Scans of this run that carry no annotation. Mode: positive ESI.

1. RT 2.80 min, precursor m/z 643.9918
642.0291 17
641.5020 46
641.4548 22
641.0058 100
637.9716 28
626.2559 19
622.9459 17
617.9952 33
602.0154 61
588.0221 23
582.0181 26
559.6104 18
558.0253 21
537.9999 21
530.3001 17
517.0874 22
479.4153 18
473.2173 17
456.8459 17
359.1870 17
321.2040 18
307.1718 18
301.1205 18
287.9827 19
257.9275 24
248.9829 19
245.0736 24
169.0972 19

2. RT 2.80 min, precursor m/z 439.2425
439.2418 81
430.2579 8
421.2096 10
367.1752 8
347.0025 6
337.0724 7
293.2079 14
292.2049 100
277.1821 7
276.1796 11
275.1729 19
274.1869 15
251.1001 6
245.9288 8
235.0978 6
221.1277 8
218.1305 7
217.0121 6
205.1065 9
204.1051 88
203.1192 10
197.0324 7
148.0546 7
147.0484 95
146.1674 7
129.1077 6
119.0521 13
86.1075 6

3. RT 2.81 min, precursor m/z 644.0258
642.0094 18
641.2606 16
641.0078 100
622.0258 21
602.0212 60
562.0067 21
547.5297 15
547.2004 14
540.5796 14
518.0107 20
511.8274 16
495.1518 13
459.9928 19
375.4045 15
373.9737 18
361.1357 19
344.0908 14
331.9547 16
325.1958 15
301.0113 21
290.0196 14
274.9331 17
270.0701 13
257.0990 13
246.9235 17
155.0838 15
136.9682 15
97.0312 15

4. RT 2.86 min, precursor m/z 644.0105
644.0091 100
642.2956 6
642.0179 6
641.5032 9
641.3427 3
641.0056 25
622.0306 5
617.9626 4
603.0202 4
602.0162 14
597.9592 4
592.0093 4
558.7242 3
555.2242 3
542.0200 4
531.4853 4
525.0724 5
489.2530 4
424.9442 4
388.0584 4
373.9683 5
351.9603 3
344.1907 4
337.0872 5
330.1014 4
317.0541 4
233.0377 3
182.9695 3

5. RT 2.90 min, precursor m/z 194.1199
194.1205 100
169.9687 6
152.9792 5
136.0450 7
135.0499 15
125.0629 7
124.0318 9
117.0474 13
116.0011 5

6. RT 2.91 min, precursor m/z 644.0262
641.5071 68
641.0030 86
640.9421 13
603.0264 15
602.9932 16
602.0226 100
584.9340 16
582.0142 33
542.0049 14
534.9632 16
519.0109 15
478.0308 13
474.9769 16
415.6883 21
373.9808 21
353.9495 14
341.2538 16
317.9261 17
316.0697 14
313.1312 16
307.9098 13
272.9009 12
246.9883 14
237.0957 18
216.9280 21
212.9160 17
197.1263 13
157.0961 22

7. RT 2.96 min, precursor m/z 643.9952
642.2168 31
641.5400 21
641.4915 28
641.0045 82
606.3282 25
603.0417 33
602.0198 100
591.7438 22
583.0153 33
581.9855 21
579.9565 20
577.2477 22
562.0225 25
558.6588 24
540.0325 23
520.0135 27
473.8331 27
423.4355 20
409.0617 27
396.2050 20
375.9060 20
360.0505 24
301.0593 31
287.9624 20
266.9127 23
191.1354 23
147.0844 21
125.9943 32

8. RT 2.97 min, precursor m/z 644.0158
644.0129 100
641.9903 3
641.5407 10
641.5043 8
640.9990 21
639.9553 4
622.0361 4
617.9818 3
617.8531 3
602.0223 14
540.8043 3
507.4851 4
503.6608 3
482.0931 3
481.9263 3
477.9956 4
459.4276 3
393.9678 4
392.0198 3
371.9702 5
336.9429 4
324.8936 3
314.9488 3
313.2165 3
283.0198 3
254.9269 4
250.1852 3
162.9191 3

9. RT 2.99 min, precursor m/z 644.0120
644.0110 100
642.3155 4
641.5402 5
641.4980 8
641.0723 5
640.9982 20
640.3228 5
628.7228 4
622.0351 7
602.0154 22
565.1205 4
548.9854 5
545.2521 4
543.0134 5
540.0168 4
533.0441 4
520.5419 5
482.1405 5
476.0013 7
471.4572 5
433.1977 7
425.0594 4
411.0896 5
358.2363 4
337.2006 4
290.9798 6
248.9269 4
162.0278 5

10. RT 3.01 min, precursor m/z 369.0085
360.2545 54
360.0179 48
351.2076 62
348.7387 48
341.0087 65
339.2263 56
338.9992 67
317.0095 100
297.9874 75
296.1395 60
293.9630 52
292.9689 58
282.0187 46
247.9385 92
245.9434 85
231.9492 56
229.9189 87
220.0526 60
195.1034 54
175.0715 54
148.1215 69
140.0299 62
134.0380 50
133.1069 54
97.1053 50

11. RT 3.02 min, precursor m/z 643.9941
641.5136 12
641.0058 100
637.9625 12
622.0307 11
621.9023 11
620.8751 9
619.9580 15
603.0130 9
602.0219 30
583.0276 9
574.2014 10
552.7850 13
549.0475 9
535.8085 12
528.7874 15
518.0096 11
517.1718 13
481.4160 9
479.0426 10
470.7080 9
414.8378 9
413.9705 12
344.1890 16
296.9370 10
271.9383 10
266.9407 10
215.1399 12
141.1477 10

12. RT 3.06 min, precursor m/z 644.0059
644.0137 100
642.3485 4
641.5458 5
641.4932 4
641.0017 23
604.4688 4
602.0267 12
594.0945 5
582.0199 3
581.5629 3
579.1185 4
577.5806 3
577.2708 3
572.9810 3
561.9992 5
539.0307 3
438.3569 3
428.1160 3
408.1614 3
337.1506 3
333.2241 4
299.1508 3
298.1925 4
248.9869 3
215.0105 3
181.9590 4
154.0343 3
147.1207 3

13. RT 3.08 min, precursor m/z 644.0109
644.0089 100
642.3615 4
641.5066 19
641.0008 25
624.0588 5
603.0409 7
602.0167 22
590.8928 4
565.2563 4
556.0734 6
555.0477 4
520.0250 5
476.5076 4
474.8887 4
467.3095 4
436.0856 3
433.3684 4
422.9852 4
416.8861 3
396.0033 4
393.1450 4
371.2748 4
314.9041 4
312.9382 3
275.0884 3
242.9192 4
228.0246 5
191.0765 4

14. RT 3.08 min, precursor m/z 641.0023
641.0001 100
622.0222 19
602.0196 44
582.0121 34
562.1328 13
562.0093 13
553.0123 16
544.3659 12
539.9946 16
535.7924 13
522.0009 16
493.9522 18
477.9964 13
469.0965 12
460.9787 14
455.9882 20
326.7460 13
323.2209 13
323.0491 17
316.0830 17
307.8619 17
232.9249 13
232.1379 12
229.1611 23
226.1153 13
224.0802 14
219.9960 13
148.0848 13

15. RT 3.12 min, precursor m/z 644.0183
644.0103 100
641.5050 6
641.0060 31
604.2419 4
603.0350 6
602.0227 20
581.5544 4
569.7028 5
563.9004 4
544.5414 4
541.1759 4
540.0072 5
522.7474 5
454.9910 5
450.1154 4
416.4336 4
366.9871 3
349.0136 3
335.0111 4
329.9630 3
285.0499 3
254.0963 3
250.9733 3
178.9458 4
159.0946 4
130.0895 3
129.1074 3
99.9882 3

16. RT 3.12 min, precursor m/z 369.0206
367.2183 40
357.9774 19
349.0034 100
338.6816 35
331.9577 22
319.2159 19
309.7584 19
301.0716 35
299.2329 23
273.0493 25
267.9476 22
267.1397 20
258.9434 23
254.9300 20
254.8561 28
247.9362 57
245.9356 42
245.1071 22
243.1577 22
227.1053 19
191.8591 19
175.1521 26
173.0496 18
157.0032 39
151.0007 37
131.0587 32

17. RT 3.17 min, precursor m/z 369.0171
369.0163 42
350.2514 48
349.0108 73
348.9727 55
348.7734 55
347.1980 68
344.6577 40
339.9090 42
339.0098 42
329.1190 60
328.6934 37
327.0026 42
302.0586 42
298.7234 53
290.9232 53
268.8872 42
256.0187 58
247.9346 100
246.9258 76
245.9392 56
239.9989 40
229.1299 60
167.1093 42
166.0947 40
138.9993 37
86.0994 39

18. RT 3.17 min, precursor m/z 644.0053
644.0119 100
642.3780 3
642.0070 6
641.5057 5
641.0101 29
637.3375 3
622.6198 4
622.0516 4
603.0307 5
602.0263 20
566.8691 3
561.3983 2
557.2659 3
531.1095 3
523.6804 3
520.0368 3
519.5767 3
491.3609 3
482.2055 3
458.1841 3
456.0138 3
421.1746 3
324.9101 3
298.9760 3
254.8711 3
227.9575 3
215.1394 3
186.9011 2

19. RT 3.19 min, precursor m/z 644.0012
641.9996 14
641.5222 19
641.0042 100
603.0246 22
602.0195 100
582.0090 14
561.9972 16
554.6369 16
550.3470 21
493.7726 17
480.0026 22
477.1662 15
475.1681 16
458.0054 15
457.2955 17
430.8203 16
419.0148 14
414.9245 16
410.4846 20
365.8428 16
364.1041 14
335.1210 14
322.1177 15
254.9378 18
250.0573 14
232.9246 15
229.9182 14
171.9589 15

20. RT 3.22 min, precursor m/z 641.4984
641.4911 17
638.9778 24
626.0724 22
602.0302 100
601.9771 32
601.8563 17
592.9191 20
585.5276 16
513.3271 15
501.9887 26
485.3300 16
470.0721 18
460.9801 25
435.3006 18
395.0255 26
394.3719 15
377.0100 18
351.0030 16
337.9880 19
337.0161 18
309.0711 15
254.9265 31
207.8628 19
170.0556 15
168.0673 20
136.9226 17
129.1158 25
126.0482 16

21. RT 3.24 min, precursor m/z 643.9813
642.0113 19
641.4975 51
641.3453 19
641.0058 100
613.3009 21
604.8955 26
602.0207 94
590.2484 21
582.0208 54
578.1543 22
547.5228 26
533.5078 21
526.9899 23
460.1076 27
449.4900 26
430.1465 20
393.9671 19
384.1807 21
331.8343 22
301.0785 21
299.2054 22
275.0459 25
236.0621 23
217.9954 21
210.9668 23
137.0816 21
133.0531 20
126.0243 19

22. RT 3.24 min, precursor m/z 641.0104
641.0057 100
619.1470 9
602.0079 32
601.8868 11
569.0380 9
521.9814 10
517.1481 18
504.4608 10
498.8206 10
452.7159 10
448.9979 9
443.1198 10
442.2160 9
436.3472 9
435.9915 17
411.0225 11
387.4245 10
353.1977 11
345.0909 10
340.9150 9
308.8824 9
270.9226 14
258.0747 9
247.9593 16
212.9294 11
163.0481 14
147.9879 9
105.9928 11

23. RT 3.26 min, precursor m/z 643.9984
644.0073 100
641.5148 8
640.9927 21
639.9781 5
624.2479 5
609.5655 5
603.0211 6
602.0127 8
573.7191 4
573.5810 6
570.9158 4
541.0114 5
523.9443 4
522.9943 4
511.1952 4
455.1533 4
451.0101 4
425.1075 6
375.1797 5
354.0015 5
289.9447 6
287.2342 4
282.0489 5
278.8781 4
267.1508 4
238.9759 4
169.1292 4
123.1216 5

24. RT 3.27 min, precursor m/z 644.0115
644.0110 100
642.2357 3
641.5033 8
641.0093 27
636.6959 2
622.0485 4
618.1591 3
602.0281 8
532.7969 3
523.3218 2
520.9185 3
520.0915 3
516.5098 4
502.2671 3
479.9880 3
461.0431 3
336.0955 2
331.9581 5
321.0392 3
318.9937 2
307.8887 3
248.9243 3
229.1371 3
215.9398 3
208.9270 2
203.1048 3
183.0785 2
159.1225 2

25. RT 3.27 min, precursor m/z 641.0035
641.0032 100
638.3228 16
637.9899 15
622.0320 15
603.0324 21
602.0135 74
591.0709 12
581.9547 16
559.1625 15
557.9612 14
539.4605 15
498.9903 14
495.3073 12
464.2187 13
434.0609 18
410.9831 17
376.9268 14
368.7627 12
350.8825 13
308.9601 14
266.1689 12
265.1711 14
245.0985 20
235.1092 12
215.1472 20
194.0660 13
187.1489 18
139.0240 13

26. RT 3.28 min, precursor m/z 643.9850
641.7540 15
641.5042 23
641.0034 100
638.9049 17
619.2341 19
603.0363 15
602.9757 18
602.0151 46
596.9434 20
564.9647 15
562.4451 16
559.2130 16
545.3201 17
538.6072 16
525.2557 18
520.2233 21
448.9370 20
378.0570 15
373.9678 15
311.9522 17
262.1621 18
261.0496 16
253.0987 17
211.1499 21
197.0534 15
191.9641 16
172.1317 20
110.0743 17

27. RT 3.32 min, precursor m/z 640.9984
641.0057 100
637.9754 13
615.9896 13
611.3730 12
603.0297 14
602.0221 65
582.0431 15
578.9639 14
553.9648 13
531.6971 14
522.0726 13
517.9999 15
500.3208 13
481.1604 14
453.5193 13
421.8300 13
401.1864 15
393.9655 22
381.0685 13
375.9742 13
358.9515 19
338.2587 14
332.9486 12
308.0742 13
306.9690 12
301.1229 22
263.9541 13
126.0523 12

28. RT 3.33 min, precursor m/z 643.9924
641.0017 69
640.9438 33
612.3478 28
602.0052 100
599.0415 25
598.0443 24
568.2796 19
562.0197 30
552.4808 23
551.4794 29
550.4569 21
541.0585 19
518.0145 22
454.5221 20
413.0371 24
372.9424 24
364.9666 19
363.9109 20
297.2002 19
250.1488 20
248.1071 20
237.0254 18
230.9097 18
191.0671 20
183.9544 20
175.1279 20
138.0937 23
86.0979 18

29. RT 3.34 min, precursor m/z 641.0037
641.0069 100
623.0367 16
614.5986 17
602.0256 31
592.4535 23
588.7604 22
585.2668 16
575.8973 16
560.1512 19
540.0040 19
538.0026 16
479.9891 16
479.0760 16
458.9077 25
452.0696 25
440.1578 16
411.9655 22
345.0273 19
331.9533 25
327.1055 19
287.9594 20
283.2617 23
260.1317 17
235.1261 15
229.9289 20
225.0111 16
219.1512 15
159.1159 17

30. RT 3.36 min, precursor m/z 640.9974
637.2176 26
622.0333 25
615.2225 22
602.0246 100
542.2430 22
540.1146 25
537.4775 32
455.9826 25
443.1396 24
348.8614 26
329.8961 25
321.0082 26
308.0379 30
295.0279 29
292.0888 28
290.9195 25
281.0319 24
279.2197 28
267.9395 24
256.9440 30
247.9353 50
244.1134 28
240.9642 35
224.9809 24
218.9109 26
189.1275 24
165.9845 31
84.0869 35

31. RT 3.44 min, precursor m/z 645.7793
644.0070 100
643.9003 12
642.2474 5
641.9985 5
637.0152 5
626.3272 5
609.6742 9
563.4302 5
535.2557 5
522.9532 6
522.8211 5
510.1336 7
499.2581 5
498.2227 6
497.0969 6
458.5303 6
434.1087 5
420.9715 6
368.4284 6
357.9546 5
328.1529 5
317.1668 7
254.9397 6
232.9842 5
211.1358 8
195.0822 5
132.9673 5
123.0156 5

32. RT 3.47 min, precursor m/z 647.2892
647.2839 100
645.0250 21
644.0070 81
568.9954 22
559.1092 23
557.1027 45
500.5748 23
498.0851 41
497.0757 77
478.1385 23
441.0956 49
436.1788 29
423.0775 95
405.3548 27
381.0718 53
314.0448 22
291.0411 25
279.0473 48
269.2311 31
261.0334 31
237.0329 56
219.0226 27
203.1851 21
187.1516 26
173.1324 28
163.0654 46
145.0554 60
115.0430 29

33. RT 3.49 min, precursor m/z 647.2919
647.2930 37
645.3440 10
645.0156 37
644.0141 100
566.4898 10
498.0743 13
497.0814 34
442.1053 14
441.0885 15
435.0493 11
424.0848 10
423.0844 31
381.0764 23
315.0519 10
307.0201 10
288.2498 11
279.0567 27
261.0284 21
237.0335 13
201.0138 12
185.0281 10
163.0652 10
145.0515 11
135.1200 15
127.0405 21
121.1039 10
117.0751 10
87.0643 9

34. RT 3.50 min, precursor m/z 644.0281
641.5117 23
641.2394 10
640.9988 100
639.0866 9
629.5436 14
612.1629 10
603.0312 14
602.0217 43
597.2368 9
594.5316 9
578.0090 12
557.1011 20
518.0145 12
501.0797 10
499.1138 9
471.1840 9
441.3713 10
433.0897 10
423.0802 12
406.3555 10
397.3243 10
381.0700 20
338.0927 10
246.0992 34
201.0163 10
186.0828 9
162.8916 11
133.0533 12

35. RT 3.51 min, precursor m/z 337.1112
337.1064 100
335.2259 5
321.2186 7
317.1241 6
307.0172 7
276.0362 7
275.8929 5
274.8991 14
271.1177 10
263.0109 7
253.0903 9
252.9934 4
247.1245 5
234.9442 6
220.1264 12
219.0494 8
198.9962 7
195.0175 9
176.0784 5
143.0409 5
136.9298 5
131.9915 7
130.0676 5

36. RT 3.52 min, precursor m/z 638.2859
638.2896 100
622.0593 8
602.0269 26
585.8876 7
561.9947 9
559.1293 9
541.1041 8
525.2953 8
504.3540 8
482.5779 7
482.0893 9
481.0912 13
443.2050 10
425.0923 10
423.3581 7
416.4013 11
340.0941 8
279.0416 10
270.9305 8
257.0494 8
237.0372 10
236.0549 7
226.1227 12
217.1965 8
213.1682 9
149.1349 10
121.0687 7
85.0362 12

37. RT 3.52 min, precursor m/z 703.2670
699.7255 11
689.7145 9
684.7249 8
683.2828 8
645.0165 6
644.9240 7
644.0072 100
641.9476 7
622.0190 16
604.0285 6
602.0118 8
590.4619 9
561.3207 7
520.9600 6
512.0793 7
500.1057 6
493.1980 7
456.3462 7
449.5186 6
446.0184 6
395.0594 9
368.9989 9
352.0371 8
260.9391 7
239.1146 6
184.9580 8
169.1079 9
84.9553 6

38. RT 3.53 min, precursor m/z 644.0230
642.0149 13
641.5128 14
641.0010 100
632.2670 8
602.0244 19
597.9786 10
582.5536 10
506.2166 7
489.0924 10
482.9828 8
479.9607 8
471.0349 8
463.8475 9
431.3135 8
428.7657 9
335.0834 8
331.9637 12
317.0184 15
288.0760 9
268.9265 7
255.2012 8
247.9337 15
237.7757 10
202.9745 10
194.0784 8
170.9793 8
147.1197 12
129.1067 17

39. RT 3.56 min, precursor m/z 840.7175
840.7181 100
834.3912 21
831.0569 16
807.0330 21
729.9489 17
693.3105 21
623.4971 24
622.0277 38
619.3809 18
617.4168 18
610.8258 23
558.0044 19
540.1330 21
477.4397 16
463.0395 16
435.2311 18
417.1564 25
392.1964 16
385.1885 19
341.1285 20
232.1393 16
228.1552 26
223.0822 17
217.0692 19
206.9890 16
166.0641 15
136.0768 21
95.0608 18

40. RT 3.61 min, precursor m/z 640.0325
640.0279 71
637.1252 63
636.2701 44
635.5366 68
635.0338 56
631.7674 49
622.0384 43
602.0195 100
564.3925 49
559.1219 65
557.0297 49
545.2296 44
544.9415 43
503.2329 44
465.2242 43
448.9992 56
432.0332 51
428.3255 49
405.4096 44
403.0436 46
368.8831 48
284.8170 51
250.9319 46
246.0555 46
169.1062 41
166.0707 48
118.0053 41
86.1017 51

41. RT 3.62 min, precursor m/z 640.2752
640.2778 18
630.9116 21
609.2272 20
607.9595 22
603.4161 18
603.0247 22
602.0281 100
601.5546 22
591.9801 23
564.9721 19
556.4673 18
542.0061 26
522.1954 21
517.9982 22
481.0843 21
457.8452 28
396.9596 18
366.9872 18
365.2547 21
359.3348 19
340.0756 23
299.1487 20
248.9704 19
227.1454 19
214.9527 19
187.1564 22
165.1832 21
157.1044 29

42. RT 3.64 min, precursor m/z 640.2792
640.2756 60
635.5514 26
630.9974 23
626.0463 26
622.0330 24
602.6866 22
602.0211 100
579.6135 32
557.1959 19
555.8131 19
544.5974 20
542.0274 19
523.0565 21
522.2516 21
504.9926 19
490.2807 20
487.7859 20
481.2054 19
465.2478 20
461.2224 22
442.8997 20
435.7258 19
279.1522 21
225.0818 21
139.0908 20
119.0155 25
116.0686 22
86.1013 29

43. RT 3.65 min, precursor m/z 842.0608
842.0535 6
840.3878 100
840.0500 50
839.8774 2
839.3431 3
835.7034 3
831.7198 3
831.0724 3
774.0490 3
752.3194 3
741.2915 4
525.2570 3
299.1346 3
265.0723 2
239.0804 3
226.1546 3
211.0570 3
193.0462 2
182.0618 3
160.0657 2
157.0493 3
141.1065 3
136.0787 9
132.0803 3
129.1051 7
88.0445 8
87.0628 9
86.1023 11

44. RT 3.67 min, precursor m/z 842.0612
840.3878 100
840.1974 2
840.0552 63
839.9739 4
834.3814 3
728.6511 1
686.8203 2
356.1038 2
255.2170 1
245.1747 2
244.1701 4
241.0903 3
225.0331 1
211.0631 2
184.0748 3
182.0615 3
179.0475 2
167.0518 4
147.1207 1
141.1049 2
140.1464 2
136.0792 6
132.0822 1
130.1128 2
129.1055 5
114.0396 2
87.0615 4
86.1021 5

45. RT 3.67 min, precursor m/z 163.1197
158.0556 65
143.9960 47
140.0435 34
139.9856 45
138.0599 45
137.0613 100
132.0428 24
116.9748 26
116.0080 47
107.0229 39
101.1016 47
98.9920 68
81.9676 31
80.9515 28

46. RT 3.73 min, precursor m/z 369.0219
367.1766 36
360.0124 44
359.9815 41
357.9835 75
353.9596 41
344.1905 43
341.9854 37
340.0139 39
329.0001 73
328.7261 36
325.9795 45
290.9165 52
288.7185 36
285.9474 37
268.9298 36
247.9396 100
182.9759 40
174.9250 35
169.1205 37
148.9686 36
138.0508 44
98.9947 35
86.1091 43

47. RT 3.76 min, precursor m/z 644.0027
644.0095 100
641.4926 8
641.0116 24
630.9854 7
624.2264 7
622.5117 6
602.0160 15
520.2354 8
503.2360 13
498.9347 6
481.1093 6
471.1217 6
463.8380 5
456.9284 7
409.4145 7
404.0387 7
352.9919 9
333.0921 9
252.1011 6
248.9890 6
237.1625 6
229.1544 6
211.2627 8
208.9073 6
161.1378 7
147.1081 6
131.0404 9
86.0353 6

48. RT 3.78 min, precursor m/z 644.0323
641.5075 18
641.0081 100
630.2704 16
583.3242 21
581.2523 18
577.2891 17
568.5394 18
566.3381 17
554.0950 18
518.0026 26
513.2913 18
501.8710 17
491.2658 17
463.8442 18
412.4104 17
382.0990 25
371.9691 23
343.0994 19
311.1170 19
309.9574 19
292.0618 18
264.8370 17
248.9089 16
238.1005 18
235.9891 17
185.1011 15
152.8957 17
143.0057 15

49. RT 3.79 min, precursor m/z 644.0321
641.5042 59
641.0130 100
623.3378 28
622.0312 38
602.0200 67
601.1205 30
584.0150 29
555.3829 30
534.9880 34
520.2445 48
518.0093 64
507.0856 44
487.5667 42
480.1652 35
464.8000 30
453.1018 34
413.9788 35
393.0143 25
379.1961 27
357.2184 28
333.0086 26
325.0311 25
281.9707 31
273.1664 36
267.9515 25
247.8808 50
226.0867 24
181.0848 30

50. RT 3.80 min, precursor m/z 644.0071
644.0109 100
641.5040 8
641.2099 7
641.0022 38
602.0181 13
599.8834 6
582.0129 7
557.9398 6
529.1017 6
519.8514 6
499.2269 5
490.3987 6
442.9441 7
435.9893 6
408.9212 6
394.2082 5
393.9765 9
366.7878 6
328.0045 5
323.6542 6
321.2563 6
302.1245 7
251.9168 7
240.9000 6
161.1382 6
135.0091 5
97.0326 6
86.1063 7

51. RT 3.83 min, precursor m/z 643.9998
644.0092 100
642.2310 6
641.0074 31
640.9576 6
639.0777 6
633.5781 9
602.0201 24
561.2510 6
561.0012 6
560.2382 6
540.0024 10
539.4368 8
529.9203 6
518.0004 10
517.7198 7
500.9250 6
478.8589 8
415.3223 6
370.2203 5
334.0212 7
267.9462 6
250.9859 6
249.9713 7
191.9608 5
171.0564 9
159.0811 6
156.8920 7
129.1073 10

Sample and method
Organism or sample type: Homo sapiens
Instrument: impact
Material: feces
Clinical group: healthy
Extract: ethanol-water (9:1)
Method: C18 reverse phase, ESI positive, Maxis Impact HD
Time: day 2
Title: Malawi Legume Study
